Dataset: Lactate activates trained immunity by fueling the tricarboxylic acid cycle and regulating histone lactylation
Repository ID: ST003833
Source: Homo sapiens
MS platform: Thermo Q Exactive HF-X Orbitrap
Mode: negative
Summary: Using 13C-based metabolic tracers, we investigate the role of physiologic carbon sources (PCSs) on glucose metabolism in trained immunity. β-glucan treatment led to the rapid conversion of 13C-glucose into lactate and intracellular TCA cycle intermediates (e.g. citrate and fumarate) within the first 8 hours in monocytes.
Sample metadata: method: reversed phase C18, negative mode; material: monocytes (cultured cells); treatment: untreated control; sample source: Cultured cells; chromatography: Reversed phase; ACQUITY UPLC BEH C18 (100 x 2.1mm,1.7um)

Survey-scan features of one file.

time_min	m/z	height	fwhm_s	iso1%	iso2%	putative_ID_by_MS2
12.79	691.542	1.7e6	48	49	9
12.79	880.613	1.4e6	8	54	16
12.79	738.513	3.2e5	9	43	12	PE 36:4, C41H74NO8P [M-H]-
12.79	815.490	2.1e5	7	41	11
12.79	904.574	2.0e5	13	54	-	C48H84NNaO11P-
12.79	645.535	1.6e5	16	42	-
12.79	862.567	1.1e5	8	53	-
12.79	804.524	1.1e5	7	54	-
12.79	866.562	8.4e4	14	51	-
12.79	759.530	7.2e4	32	49	-
12.79	972.563	5.3e4	13	56	-
12.79	663.509	5.1e4	48	-	-
12.79	659.551	5.0e4	17	49	-
12.79	856.615	5.0e4	7	51	-
12.79	883.478	4.5e4	8	54	17
12.79	892.613	4.5e4	8	48	-
12.79	908.569	4.1e4	8	46	-
12.79	939.719	4.1e4	13	63	-
12.79	816.581	3.9e4	22	43	-
12.79	890.598	3.4e4	9	55	-
12.82	826.565	1.2e6	6	51	-
12.82	775.534	6.6e5	6	49	12
12.82	894.555	3.3e5	6	53	16
12.82	840.583	3.2e5	8	51	14
12.82	747.569	3.0e5	6	44	12
12.82	698.518	1.8e5	7	45	6
12.82	948.602	1.7e5	8	54	16
12.82	681.513	1.6e5	13	43	39
12.82	750.551	1.6e5	8	43	10
12.82	900.581	8.1e4	8	52	-
12.82	797.539	7.2e4	6	-	-
12.82	735.568	6.6e4	8	40	-
12.82	952.599	6.3e4	14	52	-
12.82	1016.588	4.9e4	7	53	16
12.82	962.542	4.5e4	6	53	-
12.82	793.508	4.5e4	7	53	29
12.82	843.524	3.9e4	6	53	17
12.82	705.503	3.5e4	40	49	-
12.82	695.529	3.4e4	16	65	-
12.82	786.571	3.3e4	5	50	-
12.85	708.532	2.6e5	5	42	-
12.85	722.548	3.2e4	4	42	-
